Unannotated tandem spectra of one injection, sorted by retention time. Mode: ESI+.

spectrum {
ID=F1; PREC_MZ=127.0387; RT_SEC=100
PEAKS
82.0625(2)
84.0454(5)
84.9589(32)
85.9408(2)
99.0011(5)
102.9699(4)
114.0450(4)
120.9781(13)
127.0388(100)
}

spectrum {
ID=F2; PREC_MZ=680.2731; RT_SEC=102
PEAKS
337.1044(53)
338.1075(8)
365.1351(100)
366.1388(22)
622.0118(5)
622.0667(4)
}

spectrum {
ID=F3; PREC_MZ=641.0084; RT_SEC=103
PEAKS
315.1185(33)
317.9972(31)
338.0984(27)
433.9767(35)
487.5316(31)
555.0077(35)
617.9739(28)
622.0275(42)
631.0095(27)
641.0057(100)
}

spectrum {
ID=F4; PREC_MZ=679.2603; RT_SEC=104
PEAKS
337.1055(76)
338.1061(9)
365.1343(100)
365.1853(6)
366.1386(35)
367.1345(4)
}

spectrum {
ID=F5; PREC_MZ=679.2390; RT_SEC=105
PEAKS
337.1046(55)
338.1048(7)
365.1351(100)
366.1406(24)
}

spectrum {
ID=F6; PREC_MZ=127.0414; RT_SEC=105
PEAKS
84.9598(16)
127.0383(100)
}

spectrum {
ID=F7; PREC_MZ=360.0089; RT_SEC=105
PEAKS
88.0402(9)
149.0580(11)
163.0766(100)
163.1112(8)
164.0804(16)
167.0148(9)
263.9928(8)
276.8832(8)
339.2195(12)
341.0028(9)
}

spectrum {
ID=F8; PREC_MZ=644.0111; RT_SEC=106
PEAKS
132.8790(9)
149.0070(9)
149.0579(18)
150.0614(8)
163.0296(8)
326.7782(8)
394.0114(9)
637.9633(8)
641.5024(15)
644.0150(100)
}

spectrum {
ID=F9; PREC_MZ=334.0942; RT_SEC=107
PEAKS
105.0337(8)
149.0590(100)
150.0637(13)
334.0958(7)
}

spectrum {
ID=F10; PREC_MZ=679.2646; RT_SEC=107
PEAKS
337.1032(49)
338.1023(12)
365.1338(100)
366.1381(31)
368.1479(4)
}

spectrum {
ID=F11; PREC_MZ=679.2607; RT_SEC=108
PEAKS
337.1024(43)
338.1073(6)
365.0867(7)
365.1360(100)
366.1351(19)
406.1688(4)
532.9930(5)
}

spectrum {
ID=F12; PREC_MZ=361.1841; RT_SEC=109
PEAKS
100.9700(10)
105.0308(28)
130.8876(8)
145.1004(9)
149.0586(15)
163.0732(100)
164.0776(12)
249.0364(9)
314.0649(11)
317.9234(10)
}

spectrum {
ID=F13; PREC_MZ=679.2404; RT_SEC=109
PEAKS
337.1068(61)
338.1072(10)
365.1360(100)
366.1364(23)
366.2396(5)
}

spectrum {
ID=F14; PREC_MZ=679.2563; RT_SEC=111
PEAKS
337.1049(41)
338.1079(11)
365.1357(100)
366.1360(10)
}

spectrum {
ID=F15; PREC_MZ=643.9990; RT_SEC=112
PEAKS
149.0575(100)
337.1063(50)
338.1077(22)
378.9517(20)
397.4503(20)
402.9483(21)
513.9797(20)
602.0344(47)
640.0311(20)
641.0081(58)
}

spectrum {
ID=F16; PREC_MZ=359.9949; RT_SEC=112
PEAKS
105.0349(12)
149.0651(11)
163.0746(100)
164.0776(14)
178.0854(6)
198.9160(10)
215.0510(6)
227.0315(6)
236.9372(6)
267.0732(8)
}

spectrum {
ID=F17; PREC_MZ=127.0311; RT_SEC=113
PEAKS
80.0505(17)
84.9621(100)
98.0189(29)
98.0605(15)
102.9698(51)
106.1106(26)
}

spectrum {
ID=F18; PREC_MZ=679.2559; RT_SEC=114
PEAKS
337.1068(55)
338.1062(12)
365.1359(100)
366.1426(17)
}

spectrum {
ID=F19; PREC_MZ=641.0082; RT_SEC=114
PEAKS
195.0492(32)
246.9216(37)
304.0440(40)
323.1532(39)
335.0908(31)
337.2019(31)
404.9447(34)
435.9804(33)
519.9573(46)
641.0038(100)
}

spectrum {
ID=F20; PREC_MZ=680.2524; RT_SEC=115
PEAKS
337.1034(48)
338.1101(9)
365.1356(100)
366.1372(25)
}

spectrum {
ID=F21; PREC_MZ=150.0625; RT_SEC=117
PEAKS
77.0382(9)
89.0195(8)
95.0486(8)
105.0339(100)
106.0370(10)
107.9496(8)
122.0197(6)
126.0360(13)
146.0376(9)
150.0620(99)
}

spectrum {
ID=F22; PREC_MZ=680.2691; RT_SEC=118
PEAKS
337.1037(75)
338.1066(6)
365.1353(100)
366.1394(19)
622.0246(5)
}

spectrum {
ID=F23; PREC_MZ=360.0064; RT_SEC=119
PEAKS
105.0313(13)
163.0055(6)
163.0757(100)
164.0798(11)
241.9450(6)
242.0937(6)
257.9521(6)
304.2485(7)
313.0935(6)
356.9771(8)
}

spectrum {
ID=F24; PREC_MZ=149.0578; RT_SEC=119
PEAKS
97.0078(1)
105.0321(24)
130.0854(3)
132.0058(1)
149.0589(100)
}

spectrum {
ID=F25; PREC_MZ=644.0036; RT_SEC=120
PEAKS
149.0579(100)
215.0199(40)
243.9498(40)
337.0999(58)
337.1420(56)
340.0706(55)
365.1630(44)
446.8806(44)
602.0284(48)
641.0086(67)
}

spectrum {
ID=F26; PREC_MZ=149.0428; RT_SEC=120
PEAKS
104.0097(11)
105.0350(100)
105.0692(11)
106.0358(7)
129.9920(5)
131.0711(5)
132.0033(8)
132.1020(5)
140.0008(8)
}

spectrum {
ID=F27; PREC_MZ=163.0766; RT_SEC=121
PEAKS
98.9758(7)
101.0244(6)
105.0317(72)
106.0264(8)
107.0584(10)
131.0381(8)
138.9946(10)
140.9897(10)
151.0144(8)
163.0738(100)
}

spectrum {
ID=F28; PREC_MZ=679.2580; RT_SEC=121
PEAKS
337.1047(32)
338.1084(10)
365.1341(100)
366.1393(28)
}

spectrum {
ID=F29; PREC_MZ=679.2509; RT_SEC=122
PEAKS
337.1035(47)
338.1047(15)
365.1344(100)
366.1375(19)
497.2210(4)
}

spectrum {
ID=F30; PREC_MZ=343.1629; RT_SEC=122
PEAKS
105.0345(28)
163.0741(100)
164.0763(26)
175.8609(6)
179.0034(6)
187.9850(5)
300.8895(5)
302.0619(5)
324.0455(5)
325.0905(5)
}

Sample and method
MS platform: impact
Study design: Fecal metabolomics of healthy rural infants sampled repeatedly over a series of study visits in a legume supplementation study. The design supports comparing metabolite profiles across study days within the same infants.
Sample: method: C18 reverse phase, ESI positive, Maxis Impact HD; run type: blank
Dataset: Malawi Legume Study
